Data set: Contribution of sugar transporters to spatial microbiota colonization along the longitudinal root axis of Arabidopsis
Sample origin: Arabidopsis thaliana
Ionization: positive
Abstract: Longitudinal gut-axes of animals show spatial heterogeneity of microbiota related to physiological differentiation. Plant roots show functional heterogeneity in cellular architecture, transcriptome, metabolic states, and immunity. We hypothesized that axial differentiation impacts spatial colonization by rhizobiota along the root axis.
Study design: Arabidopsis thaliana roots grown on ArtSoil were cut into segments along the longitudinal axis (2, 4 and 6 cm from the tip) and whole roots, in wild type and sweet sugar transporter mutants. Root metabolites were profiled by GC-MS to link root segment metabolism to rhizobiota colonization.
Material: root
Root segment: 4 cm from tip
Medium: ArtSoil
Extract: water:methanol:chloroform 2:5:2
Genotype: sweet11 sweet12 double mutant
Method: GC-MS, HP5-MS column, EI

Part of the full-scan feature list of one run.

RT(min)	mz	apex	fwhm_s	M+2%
12.97	99.1	3.5e3	2	-
12.97	83.1	3.2e3	2	-
12.97	189.0	3.2e3	2	-
12.97	123.1	3.1e3	2	-
12.97	137.1	2.6e3	2	-
12.97	180.1	2.1e3	2	-
12.97	102.0	2.0e3	2	-
12.97	321.1	2.0e3	2	-
12.97	109.0	2.0e3	2	-
12.97	277.1	3.1e3	2	-
12.97	362.2	2.1e3	1	-
12.97	95.0	1.7e3	2	-
12.97	230.0	1.9e3	2	-
12.99	345.1	5.0e3	1	18
12.99	255.1	4.1e3	2	-
12.99	309.1	1.3e4	1	15
12.99	145.0	4.8e3	2	-
12.99	219.1	2.7e3	2	-
12.99	293.0	1.9e3	2	15
13.00	96.0	1.9e3	5	-
13.02	100.1	9.4e3	2	-
13.02	114.0	2.3e3	2	-
13.03	113.0	3.1e3	2	-
13.03	143.0	2.5e3	2	-
13.03	101.0	2.1e3	3	-
13.03	161.0	1.7e3	2	-
13.04	333.2	9.2e3	2	17
13.04	191.0	8.2e3	1	15
13.04	129.0	6.6e3	2	-
13.04	189.0	5.4e3	1	-
13.04	243.1	2.8e3	3	-
13.05	260.1	2.9e3	2	-
13.06	242.2	9.2e3	2	-
13.06	70.0	3.2e3	2	-
13.06	157.0	2.1e3	4	-
13.07	325.0	2.7e3	1	-
13.07	415.0	2.6e3	1	-
13.07	248.9	1.7e3	2	-
13.08	369.1	1.3e4	1	25
13.08	341.0	1.2e4	2	26
13.08	282.1	6.1e3	1	-
13.08	355.1	5.5e3	1	-
13.08	326.9	5.3e3	1	26
13.08	283.0	3.6e3	2	14
13.08	267.0	3.5e3	1	-
13.08	429.1	3.2e3	1	29
13.08	205.0	2.6e3	2	-
13.08	399.0	2.4e3	2	-
13.08	356.0	2.2e3	1	-
13.08	279.0	2.2e3	1	-
13.08	264.9	3.1e3	1	-
13.08	145.0	1.7e3	2	-
13.13	197.1	3.1e3	6	-
13.13	212.1	2.4e3	2	-
13.17	131.0	1.1e4	2	-
13.18	416.1	2.0e3	2	21
13.22	299.0	1.7e3	1	-
13.25	304.1	2.3e3	1	-
13.25	81.0	2.0e3	2	-
13.25	202.0	1.7e3	2	-
13.25	318.2	6.0e3	2	-
13.25	216.1	4.7e3	1	-
13.25	188.0	3.5e3	2	-
13.25	159.0	2.3e3	2	-
13.25	211.1	2.3e3	1	-
13.25	161.0	2.2e3	2	-
13.25	345.1	2.0e3	2	-
13.26	243.1	1.7e4	2	22
13.26	317.1	1.6e4	2	-
13.26	156.0	1.4e4	2	-
13.26	131.0	1.4e4	2	-
13.26	157.0	1.2e4	2	-
13.26	229.1	1.0e4	2	21
13.26	126.0	5.6e3	3	-
13.26	291.1	4.5e3	2	-
13.26	175.0	3.9e3	2	-
13.26	132.0	3.5e3	2	-
13.26	100.0	3.4e3	3	-
13.26	115.0	2.9e3	3	-
13.26	145.0	2.7e3	2	-
13.26	163.0	2.7e3	2	-
13.26	158.0	2.6e3	2	-
13.26	177.0	2.6e3	2	-
13.26	135.0	2.4e3	2	-
13.26	344.1	2.3e3	2	-
13.26	139.0	2.1e3	2	-
13.26	87.9	1.7e3	3	-
13.26	332.2	1.7e4	2	16
13.26	130.0	1.1e4	2	-
13.26	306.1	5.8e3	2	-
13.26	116.0	5.4e3	2	-
13.26	422.2	5.4e3	2	23
13.26	89.1	5.1e3	2	-
13.26	72.1	4.5e3	2	-
13.26	305.1	4.1e3	2	-
13.26	143.0	3.5e3	2	-
13.26	113.0	3.2e3	2	-
13.26	271.1	2.3e3	2	-
13.26	395.2	2.2e3	2	-
13.26	99.0	2.0e3	4	-
13.26	142.0	1.7e3	3	-
13.26	86.9	1.7e3	3	-
13.26	101.0	1.2e4	2	-
13.26	153.0	2.0e3	3	-
13.27	171.0	1.3e4	2	11
13.27	127.0	1.2e4	126	-
13.27	146.1	1.1e4	2	-
13.27	76.0	5.6e3	4	-
13.27	93.0	2.1e3	2	-
13.27	185.0	2.0e3	2	-
13.27	102.0	5.1e3	2	-
13.27	154.0	3.6e3	3	-
13.27	91.0	1.9e3	3	-
13.27	196.1	1.7e3	1	-
13.27	160.0	1.7e3	3	-
13.28	240.1	5.6e3	1	-
13.28	174.1	3.8e3	2	-
13.29	71.1	2.8e3	3	-
13.30	85.1	3.0e3	2	-
13.30	257.1	2.0e3	2	-
13.31	355.0	3.2e3	2	-
13.31	222.0	2.8e3	2	-
13.31	459.0	1.8e3	2	-
13.31	221.1	1.0e4	2	-
13.31	281.0	2.8e3	2	-
13.31	401.9	1.9e3	1	-
13.32	400.9	4.1e3	2	-
13.32	475.0	3.7e3	2	-
13.32	341.0	2.5e3	2	-
13.37	272.2	2.0e3	2	-
13.37	271.2	6.0e3	2	-
13.37	240.2	5.3e3	2	11
13.38	351.2	2.4e3	2	28
13.39	295.1	4.5e3	2	12
13.42	205.1	3.5e3	2	-
13.42	217.0	3.1e3	2	-
13.42	103.0	6.3e3	2	-
13.43	116.0	1.0e4	2	-
13.43	161.0	4.6e3	2	17
13.43	101.0	3.5e3	2	-
13.43	87.0	2.2e3	2	-
13.43	146.1	2.0e3	3	-
13.48	259.1	4.5e3	2	17
13.48	349.1	3.4e3	2	-
13.48	231.1	2.6e3	2	-
13.48	129.0	7.3e3	5	-
13.50	186.1	6.6e3	2	-
13.50	172.0	4.0e3	2	-
13.50	341.1	2.6e3	3	-
13.50	99.0	2.0e3	2	-
13.51	243.1	1.7e4	2	-
13.51	171.1	1.6e4	2	-
13.51	100.0	8.4e3	2	-
13.51	173.0	2.4e3	3	-
13.51	187.1	1.8e3	2	-
13.51	188.0	1.8e3	2	-
13.51	333.1	9.3e3	2	20
13.51	292.1	8.8e3	2	-
13.51	221.1	2.7e3	4	-
13.51	305.1	2.1e3	2	-
13.51	393.1	1.9e3	2	-
13.52	205.1	1.5e4	2	-
13.52	103.0	9.1e3	3	-
13.52	117.0	5.3e3	3	-
13.52	307.1	4.5e3	2	20
13.52	189.0	4.3e3	2	-
13.52	293.1	3.6e3	2	-
13.52	395.2	2.5e3	2	10
13.52	394.2	4.4e3	2	-
13.52	319.1	4.2e3	2	-
13.52	320.1	1.8e3	2	-
13.53	387.1	2.2e3	1	-
13.53	315.1	5.9e3	2	14
13.53	101.0	4.9e3	4	-
13.53	445.1	4.3e3	2	18
13.53	370.1	4.3e3	1	14
13.53	211.0	3.5e3	1	-
13.53	256.0	2.1e3	1	-
13.55	87.0	1.7e3	4	-
13.56	100.0	7.6e3	2	-
13.56	139.1	7.3e3	2	-
13.56	114.1	6.2e3	2	-
13.56	273.1	4.4e3	2	17
13.56	142.0	4.3e3	2	-
13.56	146.1	3.7e3	2	-
13.56	188.1	3.6e3	2	-
13.56	140.0	2.5e3	2	-
13.56	112.0	2.2e3	2	-
13.56	102.0	1.7e3	5	-
13.56	131.0	1.5e4	2	-
13.56	128.1	1.3e4	2	-
13.56	347.2	1.3e4	2	18
13.56	229.1	1.0e4	2	-
13.56	126.0	9.3e3	2	-
13.56	145.1	8.0e3	2	-
13.56	227.1	7.8e3	2	-
13.56	130.0	6.0e3	2	-
13.56	301.1	5.9e3	2	21
13.56	204.1	5.6e3	2	-
13.56	230.1	5.5e3	2	-
